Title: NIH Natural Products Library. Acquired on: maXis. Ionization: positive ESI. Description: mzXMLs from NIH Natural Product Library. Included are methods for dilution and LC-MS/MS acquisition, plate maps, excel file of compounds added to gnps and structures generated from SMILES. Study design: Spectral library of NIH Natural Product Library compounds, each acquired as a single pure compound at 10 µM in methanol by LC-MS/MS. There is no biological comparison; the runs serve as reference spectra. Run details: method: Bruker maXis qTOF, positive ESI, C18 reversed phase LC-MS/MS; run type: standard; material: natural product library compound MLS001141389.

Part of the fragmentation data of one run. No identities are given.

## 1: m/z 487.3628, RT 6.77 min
mz;I(rel)
211.138;13.5
211.925;11.2
219.263;4.9
224.883;7.9
227.196;12.2
236.990;9.5
249.790;13.5
265.091;9.9
301.075;1.6
306.159;12.8
350.126;9.5
352.805;10.2
372.785;16.8
382.687;5.3
385.273;11.5
443.196;8.9
446.323;10.5
451.243;11.5
475.276;5.6
481.546;2.6
485.283;7.2
485.322;10.5
485.375;8.2
487.364;100.0

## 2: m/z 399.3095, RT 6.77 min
mz;I(rel)
95.880;13.0
121.141;4.4
129.024;5.4
139.116;15.8
146.103;8.2
174.001;1.6
216.979;12.3
233.111;11.1
246.861;11.7
311.308;10.1
384.297;18.4
399.310;100.0

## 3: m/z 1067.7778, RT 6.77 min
mz;I(rel)
128.166;11.6
263.204;10.3
311.313;9.8
313.184;35.7
336.055;9.8
368.910;12.1
371.169;9.3
385.183;10.6
386.192;11.6
394.129;12.8
443.221;10.8
508.847;10.3
520.710;14.3
537.383;23.6
538.391;17.3
539.398;14.3
540.186;10.3
551.405;23.9
551.466;12.8
552.139;10.6
553.376;100.0
554.390;18.6
554.850;11.3
555.384;14.6
556.187;11.1
557.368;10.8
559.552;10.3
572.599;9.5

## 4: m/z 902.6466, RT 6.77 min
mz;I(rel)
121.097;2.3
137.072;2.5
192.057;2.5
194.123;16.3
212.129;2.6
212.157;2.2
216.100;3.6
260.915;2.2
271.042;2.6
276.122;8.8
292.721;2.2
385.182;7.6
386.181;4.7
387.172;2.3
388.246;100.0
389.248;17.9
390.242;3.4
391.179;2.2
391.303;3.3
391.940;3.1
397.939;2.3
401.157;2.3
479.212;2.3
496.102;2.2
537.395;17.5
538.412;8.5
540.445;2.9
557.921;2.5

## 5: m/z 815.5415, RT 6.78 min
mz;I(rel)
175.039;9.8
218.921;9.5
219.013;13.2
268.965;12.9
285.187;13.8
298.181;10.5
305.177;15.4
305.212;10.2
329.173;11.4
330.254;11.4
358.774;13.2
390.758;13.8
432.302;13.8
435.088;13.8
513.829;12.0
521.150;12.3
529.851;10.5
537.317;11.7
537.398;100.0
538.323;13.5
538.405;25.5
539.384;12.3
577.132;13.8
639.060;10.8
749.340;12.6
780.449;12.3
796.320;9.2
815.529;10.5

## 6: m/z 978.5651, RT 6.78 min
mz;I(rel)
157.989;23.4
216.918;31.1
226.950;21.6
286.954;24.5
296.856;20.4
312.829;28.1
379.846;21.0
397.038;29.3
397.820;20.4
399.290;25.1
400.799;21.0
408.840;22.2
414.076;20.4
414.286;24.0
465.161;28.7
468.282;21.6
501.119;19.8
514.741;21.0
519.943;24.0
523.133;21.6
532.493;22.8
537.174;21.6
537.398;100.0
537.460;27.5
538.387;46.7
539.394;22.2
677.030;20.4
976.095;20.4

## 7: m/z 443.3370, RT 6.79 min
mz;I(rel)
95.082;18.0
118.925;18.5
147.067;18.5
189.131;13.3
261.137;17.1
269.073;12.8
270.063;16.6
287.069;16.6
319.838;16.1
326.697;17.5
331.032;16.1
361.323;2.4
368.112;8.1
380.335;21.3
399.203;18.0
428.228;12.8
443.336;100.0

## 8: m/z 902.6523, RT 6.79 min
mz;I(rel)
128.022;6.8
132.983;8.3
167.095;7.1
176.105;11.4
194.120;9.4
212.125;8.8
250.171;7.5
266.013;8.3
276.125;19.7
277.116;8.2
326.996;7.3
385.185;20.2
386.167;10.0
386.198;8.5
388.111;10.0
388.157;8.2
388.246;100.0
388.300;9.0
389.241;34.9
391.254;7.0
391.291;20.6
392.248;10.4
537.393;36.7
538.397;11.6
541.139;7.7
544.812;8.5
595.877;7.1
683.831;7.3

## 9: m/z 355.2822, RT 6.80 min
mz;I(rel)
108.926;40.6
136.028;24.5
253.193;25.5
291.126;39.6
326.154;23.6
327.018;24.5
353.216;25.5
355.280;100.0

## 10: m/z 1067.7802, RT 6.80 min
mz;I(rel)
155.964;9.6
226.951;11.7
263.198;10.7
266.971;9.3
313.186;20.3
334.925;9.3
369.962;10.1
371.165;10.4
379.296;11.2
388.248;9.6
402.933;10.9
470.154;9.6
472.738;11.2
474.319;10.4
492.889;15.7
537.397;30.4
538.381;12.5
539.412;11.2
544.933;13.9
547.622;10.4
553.375;100.0
554.382;40.0
555.267;18.1
555.369;17.1
556.378;15.2
556.406;16.5
572.104;9.6
737.110;12.8

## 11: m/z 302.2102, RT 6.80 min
mz;I(rel)
135.103;37.6
212.237;100.0
273.130;23.3
274.140;20.3

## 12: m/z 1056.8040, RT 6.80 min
mz;I(rel)
537.287;3.1
537.396;96.9
538.399;100.0
538.485;2.8
539.264;2.1
539.396;53.0
540.396;12.4
541.403;2.5

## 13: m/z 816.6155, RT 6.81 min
mz;I(rel)
129.987;9.3
186.888;8.1
200.861;8.9
236.980;7.9
302.157;7.9
305.143;8.5
369.782;8.5
402.406;8.9
410.874;7.1
415.332;8.5
481.340;9.1
505.213;6.9
508.839;9.1
532.369;8.3
533.486;8.3
537.393;100.0
537.562;7.3
537.760;8.1
537.996;7.1
538.403;40.1
538.485;7.1
539.401;19.6
540.382;7.1
541.426;8.1
585.347;9.1
611.288;8.1
636.376;7.3
747.418;8.1

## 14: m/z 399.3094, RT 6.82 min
mz;I(rel)
140.136;87.0
151.897;63.0
168.190;10.9
203.098;37.0
207.040;100.0
218.868;71.8
283.294;63.0
292.929;78.3
312.304;56.5
396.451;84.8

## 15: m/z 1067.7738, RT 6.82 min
mz;I(rel)
129.988;9.7
166.982;12.9
239.928;10.9
263.215;9.9
265.974;9.9
267.935;9.5
278.132;10.9
313.181;41.8
318.888;9.7
340.040;11.2
350.894;11.9
371.163;9.7
385.171;10.9
408.755;9.9
449.397;11.9
461.147;9.2
490.876;11.9
536.210;10.4
537.391;32.8
537.479;10.4
551.340;11.2
553.298;9.7
553.374;100.0
554.375;35.6
555.370;17.7
557.371;10.7
660.095;15.2
869.432;11.7

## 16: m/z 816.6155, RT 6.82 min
mz;I(rel)
150.019;12.0
185.888;9.2
243.940;11.7
305.170;7.5
326.248;12.9
329.097;7.5
331.195;11.5
369.434;10.3
374.751;6.6
378.362;8.3
380.374;11.7
394.034;9.5
412.829;9.5
448.057;7.2
463.082;8.0
476.197;8.6
481.777;6.6
537.390;100.0
537.467;7.2
537.986;9.5
538.401;32.4
538.466;8.0
539.413;14.0
551.050;6.3
551.980;6.9
705.088;9.2
749.558;7.2
771.562;6.3

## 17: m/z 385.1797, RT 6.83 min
mz;I(rel)
202.172;17.2
210.063;22.2
214.244;10.0
225.099;17.2
231.065;20.6
241.175;26.1
252.984;22.2
253.085;28.3
253.123;26.1
254.125;20.6
280.957;13.9
281.119;100.0
282.116;33.3
283.130;22.8
287.069;17.8
288.084;17.2
294.112;13.9
295.140;28.3
296.239;6.7
296.338;20.6
323.124;18.9
324.123;19.4
324.331;16.7

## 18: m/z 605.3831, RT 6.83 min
mz;I(rel)
116.120;18.7
128.954;21.8
156.081;15.5
158.971;24.4
184.885;24.9
200.044;30.6
211.028;18.1
219.063;28.5
227.205;22.3
234.950;22.8
265.150;20.7
265.909;16.1
329.245;17.1
343.112;24.9
359.223;19.7
369.203;24.9
371.166;24.4
379.214;23.3
385.168;15.0
402.198;16.1
412.162;16.6
537.401;100.0
538.398;36.3
538.439;22.3
539.395;34.7
539.506;17.1
574.362;20.7
603.401;16.1

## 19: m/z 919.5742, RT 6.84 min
mz;I(rel)
155.979;5.9
174.939;5.3
185.961;5.3
202.877;4.8
226.953;5.2
254.985;4.8
281.872;4.8
363.124;29.1
364.122;8.2
401.225;5.8
404.656;5.7
405.168;100.0
406.167;31.1
407.077;5.4
407.164;8.9
408.174;5.3
408.304;5.4
433.943;5.9
453.932;5.3
520.151;6.5
537.386;24.2
537.470;5.2
537.580;5.5
538.401;7.8
636.205;5.1
677.979;25.6
789.971;8.4
890.027;7.0

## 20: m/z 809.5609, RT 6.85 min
mz;I(rel)
134.078;29.5
158.961;54.5
224.949;33.3
226.950;36.4
227.962;31.1
293.211;25.0
294.952;24.2
297.240;31.1
349.013;15.9
383.170;24.2
385.125;27.3
385.167;24.2
487.262;24.2
511.000;29.5
537.394;100.0
537.439;31.8
538.388;15.9
541.361;33.3
547.068;32.6
552.364;26.5
553.116;21.2
600.428;25.8
664.258;23.5
689.720;24.2
784.078;33.3
803.305;18.2
807.168;18.9
809.559;77.3

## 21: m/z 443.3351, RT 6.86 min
mz;I(rel)
156.146;8.2
163.930;5.8
187.067;6.2
191.110;7.0
229.151;7.2
254.893;5.2
263.771;5.6
263.981;9.8
291.113;8.2
299.258;10.0
311.285;5.0
324.335;4.8
325.289;5.8
339.996;4.8
348.267;9.0
352.970;6.8
354.306;5.6
361.130;5.4
385.182;6.2
398.674;6.8
399.421;4.2
443.335;100.0

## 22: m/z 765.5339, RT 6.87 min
mz;I(rel)
110.986;8.2
134.087;10.3
220.937;13.5
249.165;14.8
252.168;7.9
252.990;12.1
264.237;8.2
265.017;7.7
320.903;9.0
339.157;9.2
353.011;14.2
385.183;9.5
421.852;7.9
537.387;42.2
537.837;10.0
538.408;15.8
539.400;12.1
551.939;8.7
569.322;8.2
604.727;10.0
605.060;7.7
658.976;10.0
684.576;10.6
697.441;8.7
698.277;8.4
706.034;8.7
738.922;11.6
765.535;100.0

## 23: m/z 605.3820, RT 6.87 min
mz;I(rel)
185.224;20.8
192.946;25.1
216.988;13.4
300.878;16.5
334.270;19.5
437.990;15.6
441.902;14.3
472.452;15.1
511.572;11.7
519.353;14.7
537.394;100.0
538.399;26.0
539.398;11.7
540.181;8.2
552.257;14.3
558.852;5.6
585.015;21.6
585.289;16.0
602.473;11.7
603.328;19.9

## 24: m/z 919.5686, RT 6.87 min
mz;I(rel)
229.920;87.0
252.310;55.0
258.826;51.0
265.967;45.0
313.121;47.0
323.303;40.0
348.267;39.0
363.104;44.0
376.356;39.0
405.168;100.0
406.165;44.0
407.187;50.0
409.202;40.0
445.260;49.0
472.937;46.0
523.949;39.0
537.392;61.0
538.385;47.0
539.400;52.0
565.960;39.0
671.274;45.0
675.990;47.0
677.962;64.0
678.982;46.0
682.495;51.0
789.985;61.0
790.115;45.0
809.012;46.0

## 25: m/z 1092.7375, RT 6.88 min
mz;I(rel)
143.851;15.3
214.955;14.6
222.951;11.5
240.958;29.0
242.980;11.8
273.298;13.1
274.187;13.4
343.123;13.1
383.167;11.5
385.191;14.3
387.182;11.5
396.483;11.5
408.896;15.0
411.148;31.5
412.150;11.5
448.933;11.8
475.880;12.8
537.382;12.8
571.086;12.2
577.233;17.4
577.335;100.0
578.331;36.5
579.332;41.1
580.342;33.6
581.332;17.1
731.453;13.7
760.808;12.5
920.392;12.8

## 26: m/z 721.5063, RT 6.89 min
mz;I(rel)
175.045;10.7
184.891;10.2
311.019;3.6
312.850;4.6
320.319;7.5
342.202;8.0
351.177;7.3
359.163;5.5
383.794;3.9
387.176;6.6
391.321;7.3
452.462;4.6
492.889;6.2
507.565;5.4
525.303;13.0
537.391;4.3
537.407;3.8
537.421;5.9
538.395;4.3
550.150;4.3
570.330;4.5
593.630;4.1
623.449;7.5
644.774;4.5
649.224;6.6
715.714;4.5
718.907;5.2
721.510;100.0

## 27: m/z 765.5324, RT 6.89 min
mz;I(rel)
135.008;27.7
184.893;16.3
226.951;23.5
243.946;17.5
249.168;28.9
251.186;27.7
273.179;26.5
288.917;24.7
373.151;27.7
401.114;25.3
413.157;16.9
413.344;22.3
433.052;18.1
464.844;22.9
502.002;36.7
537.391;27.7
538.392;39.8
538.425;18.1
538.441;24.7
539.387;27.7
539.419;23.5
541.784;25.3
577.319;21.7
631.981;19.9
677.010;18.1
725.963;16.9
763.496;20.5
765.538;100.0

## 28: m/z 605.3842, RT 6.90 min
mz;I(rel)
107.084;16.8
154.977;21.6
187.921;24.7
201.140;15.3
219.057;21.1
222.995;25.8
260.160;20.0
267.105;24.7
279.146;19.5
301.155;15.8
361.744;21.1
448.280;20.0
454.119;24.2
467.284;21.6
495.207;16.3
522.179;21.6
524.209;14.7
536.972;14.2
537.207;17.4
537.393;100.0
537.446;38.4
538.394;48.4
539.398;18.4
539.844;13.2
540.779;12.6
541.464;12.6
602.371;16.8
603.387;43.7

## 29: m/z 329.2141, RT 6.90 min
mz;I(rel)
121.091;58.1
134.943;62.4
136.942;41.9
144.939;38.7
146.936;48.4
150.950;51.6
152.993;50.5
154.957;38.7
156.995;46.2
157.112;61.3
159.011;48.4
162.941;79.6
164.926;47.3
165.978;45.2
175.045;50.5
178.937;39.8
192.974;62.4
194.923;64.5
202.959;38.7
206.963;41.9
216.988;100.0
220.973;35.5
223.096;46.2
231.001;38.7
237.971;46.2
240.265;44.1
273.038;39.8
315.185;38.7

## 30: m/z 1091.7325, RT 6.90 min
mz;I(rel)
131.989;7.5
158.959;7.1
226.957;7.9
240.958;20.6
241.960;8.5
242.957;11.8
273.861;8.7
289.932;7.1
312.833;8.3
359.872;7.1
385.184;8.3
403.182;7.1
409.148;30.2
410.161;11.2
411.138;8.7
439.162;7.5
442.212;8.5
444.295;8.3
537.402;16.0
538.370;9.1
543.170;10.2
552.238;7.7
577.335;100.0
578.341;25.2
579.333;40.5
580.312;11.9
580.348;14.8
581.343;7.7

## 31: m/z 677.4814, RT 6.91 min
mz;I(rel)
162.936;4.1
174.924;5.8
177.118;5.0
202.991;4.5
270.915;4.6
319.233;4.0
350.216;3.4
401.749;3.6
404.850;4.8
406.145;4.4
442.221;4.5
489.749;5.6
501.691;3.4
508.853;3.3
528.547;4.2
537.249;4.9
537.398;14.7
538.334;4.0
538.405;6.3
579.527;4.6
624.514;4.4
636.337;4.2
637.333;5.2
642.916;6.7
672.580;4.8
674.422;4.2
675.476;4.7
677.484;100.0

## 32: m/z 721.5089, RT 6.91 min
mz;I(rel)
149.097;4.0
158.969;5.7
162.101;5.4
179.052;6.3
226.945;5.3
246.084;5.0
252.883;5.9
282.281;4.3
283.000;5.0
291.235;6.6
299.820;5.7
303.373;5.6
353.228;5.6
385.188;4.0
399.339;6.6
442.891;4.1
463.258;5.2
466.352;4.6
537.410;5.2
547.060;4.6
551.514;5.3
574.449;5.6
630.012;6.7
649.473;4.3
679.520;5.6
692.913;6.4
719.831;6.2
721.507;100.0

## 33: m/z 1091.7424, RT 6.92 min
mz;I(rel)
186.967;15.8
226.969;10.5
240.964;48.1
242.962;8.4
244.961;9.3
245.728;7.9
281.916;11.9
312.872;11.4
335.702;9.1
371.154;10.2
409.155;27.0
411.142;23.7
463.755;7.9
499.264;9.1
504.856;8.6
517.446;10.5
520.629;9.8
535.709;8.6
543.875;13.0
568.882;9.8
575.017;7.9
576.827;11.2
577.336;100.0
577.805;7.9
578.340;37.0
579.335;42.8
580.342;21.4
582.334;9.8

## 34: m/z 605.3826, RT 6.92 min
mz;I(rel)
117.159;49.5
119.156;13.1
122.100;53.3
204.998;30.8
219.800;38.3
234.957;32.7
262.116;35.5
273.183;49.5
277.095;33.6
310.314;34.6
347.766;11.2
355.086;29.0
364.152;29.0
369.213;32.7
413.502;13.1
512.203;26.2
537.393;61.7
538.338;32.7
538.394;100.0
539.386;33.6
539.416;36.5
540.395;30.8
540.511;16.8
540.728;21.5
542.067;19.6
543.852;26.2
603.408;33.6
603.456;26.2

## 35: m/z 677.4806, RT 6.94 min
mz;I(rel)
159.856;5.8
164.923;3.9
215.122;4.1
235.002;3.2
251.164;6.6
306.242;3.7
311.317;3.9
327.889;4.6
328.975;4.6
329.094;4.8
363.889;5.9
369.216;4.6
390.180;3.2
393.110;6.9
413.238;3.8
420.467;3.3
426.344;5.2
437.199;5.0
480.237;3.4
535.312;3.7
537.354;4.8
537.399;16.5
538.397;5.3
545.347;3.2
551.322;4.4
575.274;3.6
634.344;4.3
677.478;100.0

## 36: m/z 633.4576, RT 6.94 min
mz;I(rel)
189.939;5.5
194.059;8.3
200.044;5.3
220.060;5.9
237.091;8.8
246.261;6.5
273.196;6.1
277.963;6.1
298.188;4.9
298.239;6.1
343.282;7.4
354.827;5.6
384.898;5.2
386.802;5.2
404.105;5.2
410.197;7.6
418.730;5.0
419.162;5.6
437.230;10.5
491.286;8.5
525.745;6.8
539.400;5.2
551.457;4.9
585.684;5.5
624.150;4.9
625.916;6.5
630.436;6.1
633.455;100.0

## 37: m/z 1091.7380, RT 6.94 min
mz;I(rel)
170.948;10.6
226.945;10.0
227.062;10.2
240.956;52.2
242.953;15.4
244.961;8.4
252.971;13.8
259.878;10.9
269.040;8.6
269.955;13.1
273.057;10.2
373.893;8.8
409.143;24.0
410.146;12.7
411.144;23.8
412.126;9.3
431.302;9.1
492.120;11.3
521.310;8.6
537.876;10.2
577.335;100.0
578.339;36.2
578.627;10.0
579.198;9.3
579.337;45.7
580.330;20.8
693.190;9.3
1055.046;10.6

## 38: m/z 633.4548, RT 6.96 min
mz;I(rel)
123.111;3.7
226.103;3.5
247.018;3.9
248.992;4.4
249.970;3.1
286.246;2.7
304.038;2.9
339.725;2.6
343.204;3.2
344.895;4.4
375.217;2.9
437.230;2.6
437.907;3.0
524.509;2.7
531.153;3.8
537.409;3.0
541.352;2.9
547.389;2.6
561.212;2.6
563.510;3.8
589.495;2.9
595.745;4.5
597.578;2.8
613.500;3.5
630.400;2.8
630.440;3.9
631.405;2.9
633.457;100.0

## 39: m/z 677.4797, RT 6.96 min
mz;I(rel)
101.108;14.2
138.999;9.1
161.018;8.0
216.962;11.7
221.008;11.4
285.136;9.1
302.800;9.7
303.934;11.1
331.090;12.0
346.123;9.7
347.135;10.8
360.231;7.7
363.335;16.8
378.250;8.8
395.315;7.1
403.157;8.0
446.941;7.7
464.886;12.0
525.284;8.3
537.396;22.2
538.393;10.3
538.430;16.2
539.398;12.5
540.400;14.0
555.348;14.8
636.170;12.5
661.522;12.0
677.482;100.0

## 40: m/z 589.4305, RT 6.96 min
mz;I(rel)
122.098;5.9
219.145;5.2
227.932;4.9
233.127;8.1
271.717;5.0
283.894;6.8
334.201;6.8
347.201;4.9
372.194;6.0
385.156;4.6
391.199;5.7
393.207;6.2
397.014;5.4
405.218;6.2
413.290;5.2
423.259;6.8
423.861;5.0
484.270;5.5
499.423;9.6
524.778;7.0
545.371;8.1
551.583;5.0
562.009;6.7
572.504;8.8
582.312;7.7
582.802;6.5
586.879;6.5
589.430;100.0

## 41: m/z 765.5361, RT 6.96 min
mz;I(rel)
130.111;14.9
171.023;13.2
226.957;18.7
240.962;17.9
247.165;12.3
249.115;20.4
249.156;22.1
250.181;39.2
299.185;13.6
303.085;13.6
326.183;16.6
385.168;19.6
390.144;22.6
493.127;15.7
536.939;19.6
537.393;27.2
538.384;23.8
540.278;15.3
578.314;14.5
579.315;13.6
594.823;13.2
613.367;13.2
643.737;17.9
652.320;14.9
675.131;14.9
747.462;13.2
762.583;12.8
765.529;100.0

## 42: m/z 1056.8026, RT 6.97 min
mz;I(rel)
537.396;100.0
538.399;99.7
539.398;63.8
540.398;17.8
541.402;3.5

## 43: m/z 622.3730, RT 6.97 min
mz;I(rel)
109.101;39.4
109.118;56.6
148.932;35.4
158.994;37.4
168.937;40.4
170.940;38.4
180.947;48.5
182.796;55.6
218.080;46.5
223.953;36.4
224.946;35.4
226.954;42.4
240.960;90.9
242.958;97.0
243.958;57.6
261.034;38.4
331.097;47.5
371.215;35.4
411.150;38.4
426.142;35.4
537.395;69.7
538.413;97.0
578.325;34.3
579.313;64.6
579.349;57.6
580.322;100.0
581.333;34.3
619.452;54.5

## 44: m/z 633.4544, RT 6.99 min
mz;I(rel)
119.090;13.8
147.928;11.6
200.001;13.8
205.933;8.4
226.918;11.3
230.992;14.2
231.119;14.9
231.943;11.6
252.965;17.8
311.282;10.9
333.132;13.8
357.234;16.4
371.150;7.6
426.159;15.6
446.264;1.8
448.251;16.7
505.329;14.2
536.068;11.3
537.396;13.8
545.370;11.6
547.594;5.5
565.127;4.7
623.976;9.8
627.470;10.5
630.240;7.3
631.075;8.4
631.435;11.6
633.457;100.0

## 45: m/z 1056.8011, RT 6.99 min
mz;I(rel)
369.211;2.8
537.396;79.0
538.400;100.0
539.399;40.1
540.397;16.0
541.397;2.7

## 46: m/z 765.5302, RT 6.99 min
mz;I(rel)
143.009;31.5
184.888;39.1
249.163;46.7
250.181;43.5
256.263;92.4
261.073;40.2
290.180;28.3
305.025;31.5
329.679;25.0
388.177;30.4
411.145;34.8
502.229;26.1
506.767;42.4
512.121;31.5
521.060;31.5
532.870;52.2
537.389;54.3
538.398;50.0
540.390;48.9
547.757;32.6
579.324;29.3
604.287;33.7
615.538;29.3
677.460;28.3
678.476;31.5
700.034;41.3
763.534;39.1
765.525;100.0

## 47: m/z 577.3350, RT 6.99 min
mz;I(rel)
126.151;21.4
143.016;29.0
150.925;26.7
168.937;32.8
222.954;31.3
224.949;16.0
226.954;19.8
237.272;20.6
239.225;37.4
240.943;33.6
240.965;61.1
242.970;68.7
243.055;36.6
244.098;11.5
329.809;16.8
385.215;25.2
409.145;100.0
409.794;12.2
410.153;25.2
411.143;35.1
412.167;14.5
497.304;26.0
509.265;25.2
540.852;29.8
574.420;14.5
575.341;22.1
575.418;21.4
577.333;28.2

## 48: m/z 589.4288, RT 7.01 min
mz;I(rel)
150.971;10.8
162.935;7.0
184.890;8.1
209.012;8.1
261.085;7.3
288.206;12.1
305.017;7.3
311.285;9.9
353.673;5.7
365.181;7.9
374.682;8.3
381.847;8.3
385.160;5.5
390.710;7.7
394.192;5.1
394.366;9.4
406.119;8.3
425.411;9.0
466.690;8.8
479.116;10.5
493.932;5.5
496.194;6.4
504.296;9.7
525.288;7.9
533.347;7.7
535.708;5.9
587.341;9.4
589.429;100.0

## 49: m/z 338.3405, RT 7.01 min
mz;I(rel)
128.108;44.3
135.110;39.2
147.816;28.9
192.098;35.1
210.150;39.2
224.129;50.5
234.989;100.0
237.992;43.3
257.275;35.1
278.879;48.5
326.136;39.2

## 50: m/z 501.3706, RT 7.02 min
mz;I(rel)
117.905;53.8
148.992;47.7
151.150;53.8
178.181;63.1
179.115;53.8
198.998;53.8
239.059;36.9
241.209;84.6
260.799;100.0
310.303;43.1
340.367;44.6
351.244;50.8
369.032;43.1
386.289;7.7
402.322;49.2
413.804;38.5
417.281;55.4
443.799;21.5
452.897;38.5
453.270;7.7
459.930;35.4
461.344;40.0
470.654;56.9
499.659;29.2

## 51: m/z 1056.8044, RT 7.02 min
mz;I(rel)
369.199;2.5
537.395;79.6
538.398;100.0
539.397;47.8
540.398;13.9
541.400;3.1
